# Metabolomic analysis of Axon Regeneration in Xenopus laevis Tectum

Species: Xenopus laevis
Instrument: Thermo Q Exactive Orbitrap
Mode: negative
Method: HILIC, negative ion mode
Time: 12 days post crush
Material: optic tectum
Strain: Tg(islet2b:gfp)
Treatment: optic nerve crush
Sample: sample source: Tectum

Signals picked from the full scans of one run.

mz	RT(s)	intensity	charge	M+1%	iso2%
209.0614	217	1.1e4	-	-	-
131.0353	217	7.3e3	-	-	-
91.0257	217	7.3e3	-	-	-
180.8780	217	6.9e3	-	-	-
90.0086	217	5.3e3	-	-	-
166.0038	217	4.6e3	-	-	-
506.7083	217	4.5e3	-	-	-
138.0187	217	4.2e3	-	-	-
113.9878	218	8.1e4	-	-	-
144.9909	218	6.2e4	-	-	-
235.9260	218	2.5e4	-	-	-
112.9823	218	2.2e4	-	-	-
224.9826	218	2.0e4	-	-	-
84.9894	218	1.4e4	-	-	-
190.9967	218	5.9e3	-	-	-
181.8601	218	5.7e3	-	-	-
209.0039	218	5.4e3	-	-	-
87.7151	218	5.4e3	-	-	-
231.8292	218	5.1e3	-	-	-
353.0764	218	4.4e3	-	-	-
244.8068	220	1.1e4	-	-	-
441.6817	221	6.1e4	-	-	-
439.6847	221	5.0e4	-	-	-
391.1894	221	5.0e4	-	-	-
159.8686	221	4.9e4	-	-	-
135.9701	221	4.6e4	-	-	-
443.6789	221	3.7e4	-	-	-
105.9593	221	3.0e4	-	-	-
197.8127	221	2.9e4	-	-	-
164.0041	221	2.8e4	-	-	-
222.0801	221	2.7e4	-	-	-
300.0972	221	2.7e4	-	-	-
284.0811	221	2.6e4	-	-	-
110.9989	221	2.6e4	-	-	-
437.6878	221	2.6e4	-	-	-
236.0959	221	2.5e4	-	-	-
260.1407	221	2.4e4	-	-	-
246.1249	221	2.1e4	-	-	-
178.8798	221	1.9e4	-	-	-
243.7553	221	1.6e4	-	-	-
135.0190	221	1.5e4	-	-	-
121.0033	221	1.5e4	-	-	-
211.8055	221	1.5e4	-	-	-
287.0783	221	1.4e4	-	-	-
445.6759	221	1.4e4	-	-	-
257.0468	221	1.3e4	-	-	-
188.8610	221	1.3e4	-	-	-
231.0710	221	1.2e4	-	-	-
467.7160	221	1.2e4	-	-	-
197.8139	221	1.2e4	-	-	-
118.9298	221	1.2e4	-	-	-
199.8100	221	1.1e4	-	-	-
224.0772	221	1.1e4	-	-	-
471.7101	221	8.8e3	-	-	-
454.6768	221	8.4e3	-	-	-
288.0877	221	8.0e3	-	-	-
384.1610	221	7.8e3	-	-	-
172.0265	221	7.8e3	-	-	-
411.6534	221	7.8e3	-	-	-
206.7889	221	7.5e3	-	-	-
335.9987	221	7.0e3	-	-	-
395.1760	221	6.6e3	-	-	-
107.9847	221	5.9e3	-	-	-
252.0144	221	5.7e3	-	-	-
119.9928	221	5.1e3	-	-	-
415.6475	221	4.8e3	-	-	-
112.9522	221	4.5e3	-	-	-
132.0194	221	4.4e3	-	-	-
108.9009	221	4.3e3	-	-	-
107.9927	223	4.2e4	-	-	-
112.9824	223	1.7e4	-	-	-
137.0082	223	1.6e4	-	-	-
316.8014	223	5.1e3	-	-	-
87.7184	224	4.2e3	-	-	-
172.0836	225	3.5e4	-	-	-
383.1576	225	3.2e4	-	-	-
197.8027	225	3.2e4	-	-	-
195.8058	225	2.7e4	-	-	-
204.9437	225	2.5e4	-	-	-
132.8640	225	2.4e4	-	-	-
132.8694	225	2.2e4	-	-	-
199.7996	225	1.4e4	-	-	-
195.8163	225	1.2e4	-	-	-
192.9285	225	1.2e4	-	-	-
172.0940	225	9.0e3	-	-	-
336.8592	225	8.0e3	-	-	-
170.9435	225	8.0e3	-	-	-
172.0633	225	7.8e3	-	-	-
194.9238	225	6.4e3	-	-	-
197.7794	225	5.9e3	-	-	-
245.9474	225	5.8e3	-	-	-
287.1516	225	5.4e3	-	-	-
184.8860	225	5.3e3	-	-	-
233.1124	225	5.1e3	-	-	-
179.8633	226	5.3e3	-	-	-
128.9586	228	7.4e4	-	-	-
307.9610	228	7.2e4	-	-	-
172.8672	228	6.2e4	-	-	-
125.8992	228	6.1e4	-	-	-
191.8546	228	6.1e4	-	-	-
163.8388	228	5.9e4	-	-	-
189.9311	228	5.9e4	-	-	-
161.8417	228	5.8e4	-	-	-
146.9378	228	5.8e4	-	-	-
173.0844	228	5.5e4	-	-	-
180.9725	228	5.2e4	-	-	-
209.8335	228	4.9e4	-	-	-
125.8981	228	4.8e4	-	-	-
219.8551	228	4.5e4	-	-	-
182.8962	228	3.9e4	-	-	-
257.8194	228	3.7e4	-	-	-
185.8652	228	3.7e4	-	-	-
224.8034	228	3.7e4	-	-	-
248.9607	228	3.7e4	-	-	-
144.9909	228	3.7e4	-	-	-
176.8167	228	3.6e4	-	-	-
135.9700	228	3.6e4	-	-	-
214.8797	228	3.5e4	-	-	-
186.0015	228	3.3e4	-	-	-
309.9586	228	3.1e4	-	-	-
136.9089	228	2.9e4	-	-	-
142.8957	228	2.8e4	-	-	-
156.0559	228	2.6e4	1	12	-
105.9593	228	2.3e4	-	-	-
159.8780	228	2.2e4	-	-	-
177.8442	228	2.1e4	-	-	-
127.8963	228	2.1e4	-	-	-
213.8026	228	1.9e4	-	-	-
159.8445	228	1.9e4	-	-	-
157.8623	228	1.7e4	-	-	-
222.8296	228	1.7e4	-	-	-
169.8733	228	1.6e4	-	-	-
179.8413	228	1.6e4	-	-	-
226.8013	228	1.6e4	-	-	-
224.8267	228	1.5e4	-	-	-
161.8750	228	1.5e4	-	-	-
223.8493	228	1.4e4	-	-	-
238.8582	228	1.4e4	-	-	-
208.8265	228	1.4e4	-	-	-
248.8872	228	1.4e4	-	-	-
210.8236	228	1.4e4	-	-	-
141.8671	228	1.3e4	-	-	-
264.9348	228	1.3e4	-	-	-
159.8593	228	1.3e4	-	-	-
216.8767	228	1.3e4	-	-	-
145.9409	228	1.2e4	-	-	-
306.9669	228	1.1e4	-	-	-
203.8441	228	1.1e4	-	-	-
240.8553	228	1.0e4	-	-	-
229.7909	228	1.0e4	-	-	-
130.9557	228	9.7e3	-	-	-
194.9149	228	9.5e3	-	-	-
138.0046	228	9.1e3	-	-	-
171.8703	228	8.8e3	-	-	-
140.9119	228	6.0e3	-	-	-
208.7862	228	5.9e3	-	-	-
250.8842	228	5.9e3	-	-	-
264.1357	228	5.8e3	-	-	-
204.7911	228	5.3e3	-	-	-
254.0123	228	5.3e3	-	-	-
299.1000	228	4.8e3	-	-	-
311.9558	228	4.4e3	-	-	-
243.7955	229	4.8e3	-	-	-
148.9512	230	7.8e3	-	-	-
142.8957	231	1.6e4	-	-	-
135.9700	232	1.6e4	-	-	-
107.9927	233	2.3e4	-	-	-
102.9557	233	1.2e4	-	-	-
196.8109	234	3.6e4	-	-	-
163.9849	234	5.6e3	-	-	-
159.8444	234	4.8e3	-	-	-
87.7112	234	4.6e3	-	-	-
171.8313	235	4.8e3	-	-	-
112.9871	236	1.2e4	-	-	-
172.0932	236	4.3e3	-	-	-
98.9056	237	6.0e3	-	-	-
161.8418	238	7.8e4	-	-	-
170.8702	238	7.7e4	-	-	-
166.8325	238	7.4e4	-	-	-
173.0845	238	7.3e4	-	-	-
128.9586	238	6.1e4	-	-	-
189.9311	238	6.1e4	-	-	-
191.8547	238	4.9e4	-	-	-
178.8149	238	4.6e4	-	-	-
180.9726	238	4.5e4	-	-	-
135.9700	238	4.4e4	-	-	-
257.8195	238	3.9e4	-	-	-
255.8224	238	3.8e4	-	-	-
139.0010	238	3.5e4	-	-	-
441.6818	238	3.5e4	-	-	-
185.8652	238	3.4e4	-	-	-
179.9022	238	3.3e4	-	-	-
194.9881	238	3.3e4	-	-	-
439.6849	238	3.2e4	-	-	-
221.8523	238	3.2e4	-	-	-
248.9608	238	3.1e4	-	-	-
142.8957	238	3.1e4	-	-	-
206.0125	238	3.1e4	-	-	-
197.8027	238	3.0e4	-	-	-
309.9587	238	3.0e4	1	9	15
197.8124	238	3.0e4	-	-	-
105.9593	238	2.6e4	-	-	-
219.8552	238	2.5e4	-	-	-
132.8695	238	2.4e4	-	-	-
300.0972	238	2.3e4	-	-	-
195.8155	238	2.1e4	-	-	-
197.8014	238	2.0e4	-	-	-
226.8015	238	1.9e4	-	-	-
159.8445	238	1.9e4	-	-	-
204.9437	238	1.8e4	-	-	-
201.1223	238	1.7e4	-	-	-
220.8141	238	1.7e4	-	-	-
127.8963	238	1.7e4	-	-	-
218.8169	238	1.6e4	-	-	-
437.6880	238	1.5e4	-	-	-
195.8042	238	1.5e4	-	-	-
249.0995	238	1.5e4	-	-	-
443.6788	238	1.4e4	-	-	-
188.9327	238	1.4e4	-	-	-
211.8056	238	1.4e4	-	-	-
293.0897	238	1.4e4	-	-	-
316.9483	238	1.4e4	-	-	-
178.8798	238	1.4e4	-	-	-
141.8672	238	1.4e4	-	-	-
259.8165	238	1.4e4	-	-	-
157.8623	238	1.3e4	-	-	-
145.9409	238	1.3e4	-	-	-
223.8494	238	1.3e4	-	-	-
231.9316	238	1.3e4	-	-	-
199.7996	238	1.3e4	-	-	-
321.1031	238	1.2e4	-	-	-
159.8780	238	1.2e4	-	-	-
129.9749	238	1.2e4	-	-	-
222.8297	238	1.2e4	-	-	-
180.8117	238	1.2e4	-	-	-
179.8413	238	1.2e4	-	-	-
224.8268	238	1.1e4	-	-	-
171.8704	238	1.1e4	-	-	-
208.8265	238	1.1e4	-	-	-
252.1089	238	1.1e4	-	-	-
231.0710	238	1.1e4	-	-	-
181.8994	238	1.0e4	-	-	-
445.6757	238	1.0e4	-	-	-
126.8800	238	1.0e4	-	-	-
272.0626	238	9.8e3	-	-	-
143.8642	238	8.9e3	-	-	-
203.9469	238	8.2e3	-	-	-
413.6505	238	8.1e3	-	-	-
159.8593	238	8.0e3	-	-	-
288.0882	238	7.6e3	-	-	-
135.9120	238	7.2e3	-	-	-
245.7525	238	6.8e3	-	-	-
139.8961	238	6.7e3	-	-	-
432.0966	238	6.6e3	-	-	-
252.0143	238	6.6e3	-	-	-
131.0352	238	6.5e3	-	-	-
180.8780	238	5.8e3	-	-	-
100.9038	238	5.7e3	-	-	-
215.8683	238	5.4e3	-	-	-
150.9408	238	5.4e3	-	-	-
146.9075	238	5.4e3	-	-	-
419.0847	238	5.3e3	-	-	-
309.1017	238	5.2e3	-	-	-
504.7112	238	4.8e3	-	-	-
220.0995	238	4.6e3	-	-	-
132.8828	238	4.5e3	-	-	-
332.9226	238	4.5e3	-	-	-
452.6800	238	4.4e3	-	-	-
148.9511	239	9.9e3	-	-	-
231.8181	240	4.5e3	-	-	-
82.9706	241	7.3e4	-	-	-
105.0182	241	1.7e4	-	-	-
91.0040	241	1.5e4	-	-	-
167.8360	241	1.1e4	-	-	-
87.7145	241	4.3e3	-	-	-
186.1031	243	5.6e4	-	-	-
156.0559	244	9.8e3	-	-	-
387.0783	245	6.9e3	-	-	-
158.8459	246	7.5e4	-	-	-
189.9310	246	3.6e4	-	-	-
191.8546	246	2.0e4	-	-	-
197.8027	246	1.7e4	-	-	-
248.9606	246	1.4e4	-	-	-
197.8032	246	9.9e3	-	-	-
131.0353	246	4.3e3	-	-	-
68.9944	247	3.3e4	-	-	-
162.9816	248	7.5e4	-	-	-
224.9826	248	7.9e3	-	-	-
178.9766	249	7.5e4	-	-	-
148.9516	249	1.2e4	-	-	-
224.8032	252	2.9e4	-	-	-
139.0010	252	1.5e4	-	-	-
159.8779	252	1.3e4	-	-	-
441.6815	252	1.2e4	-	-	-
208.8264	252	8.9e3	-	-	-
210.8235	252	6.9e3	-	-	-
308.9641	252	6.2e3	-	-	-
215.7996	252	5.6e3	-	-	-
789.3839	252	5.5e3	-	-	-
257.9191	252	5.3e3	-	-	-
98.9056	252	5.2e3	-	-	-
197.7783	252	4.4e3	-	-	-
196.8109	253	6.6e4	1	8	-
84.9499	253	6.4e4	-	-	-
180.8990	253	5.9e4	-	-	-
189.9310	253	5.4e4	-	-	-
170.8701	253	5.4e4	-	-	-
163.8387	253	4.8e4	-	-	-
180.9724	253	3.7e4	-	-	-
172.8672	253	3.7e4	-	-	-
174.9554	253	3.2e4	-	-	-
159.8686	253	2.7e4	-	-	-
173.0844	253	2.7e4	-	-	-
144.9909	253	2.5e4	-	-	-
146.9377	253	2.3e4	-	-	-
135.9700	253	2.2e4	-	-	-
162.8352	253	2.1e4	-	-	-
195.8065	253	1.9e4	-	-	-
172.0839	253	1.8e4	-	-	-
172.0833	253	1.7e4	-	-	-
105.9593	253	1.7e4	-	-	-
185.8651	253	1.7e4	-	-	-
383.1575	253	1.6e4	-	-	-
159.8444	253	1.6e4	-	-	-
127.8963	253	1.5e4	-	-	-
214.8797	253	1.4e4	-	-	-
156.0558	253	1.3e4	-	-	-
126.8800	253	1.2e4	-	-	-
284.0811	253	1.1e4	-	-	-
157.8623	253	1.1e4	-	-	-
232.1090	253	1.1e4	-	-	-
439.6845	253	1.0e4	-	-	-
179.8412	253	9.9e3	-	-	-
145.9408	253	9.8e3	-	-	-
162.8419	253	9.4e3	-	-	-
155.9697	253	8.8e3	-	-	-
141.8671	253	8.7e3	-	-	-
443.6787	253	8.6e3	-	-	-
248.8871	253	8.6e3	-	-	-
102.9556	253	8.1e3	-	-	-
161.8749	253	8.0e3	-	-	-
128.8771	253	7.3e3	-	-	-
203.9467	253	7.2e3	-	-	-
164.0040	253	7.2e3	-	-	-
159.8592	253	6.4e3	-	-	-
174.8642	253	6.0e3	-	-	-
437.6875	253	5.9e3	-	-	-
194.9148	253	5.6e3	-	-	-
325.8334	253	5.2e3	-	-	-
118.9297	253	5.1e3	-	-	-
204.7912	253	5.1e3	-	-	-
135.9119	253	5.1e3	-	-	-
247.8902	253	5.1e3	-	-	-
345.1836	253	5.1e3	-	-	-
125.8719	253	4.8e3	-	-	-
184.8859	253	4.7e3	-	-	-
207.9183	253	4.3e3	-	-	-
227.7937	254	2.9e4	-	-	-
235.9260	254	2.5e4	-	-	-
142.8957	254	2.2e4	-	-	-
194.9881	254	2.0e4	-	-	-
249.9418	254	1.1e4	-	-	-
188.9326	254	6.8e3	-	-	-
181.8602	254	6.2e3	-	-	-
128.9586	255	4.0e4	-	-	-
248.9605	255	3.3e4	-	-	-
93.0067	255	1.5e4	-	-	-
316.9481	255	1.3e4	-	-	-
172.0917	255	1.3e4	-	-	-
181.8993	255	8.5e3	-	-	-
129.9748	255	6.7e3	-	-	-
196.9465	255	5.8e3	-	-	-
335.8623	255	5.0e3	-	-	-
170.9434	255	4.7e3	-	-	-
91.0040	256	1.4e4	-	-	-
161.8491	256	6.4e3	-	-	-
160.8460	256	5.9e3	-	-	-
306.9669	256	5.3e3	-	-	-
87.7119	256	4.4e3	-	-	-
189.9310	257	3.7e4	-	-	-
160.8375	257	1.1e4	-	-	-
112.9819	257	8.5e3	-	-	-
156.0558	257	6.6e3	-	-	-
224.8033	258	2.4e4	-	-	-
135.9700	258	2.0e4	-	-	-
105.9593	258	1.5e4	-	-	-
160.8380	258	1.4e4	-	-	-
238.8581	258	8.2e3	-	-	-
84.9499	260	5.8e4	-	-	-
167.8359	261	9.7e3	-	-	-
139.0009	261	9.1e3	-	-	-
105.9592	262	1.2e4	-	-	-
197.8029	263	2.2e4	-	-	-
123.9010	265	6.1e4	-	-	-
138.8591	265	5.6e4	-	-	-
142.8957	265	1.6e4	-	-	-
135.9700	265	1.3e4	-	-	-
180.8990	266	5.2e4	-	-	-
248.9605	266	1.3e4	-	-	-
171.8310	266	4.9e3	-	-	-
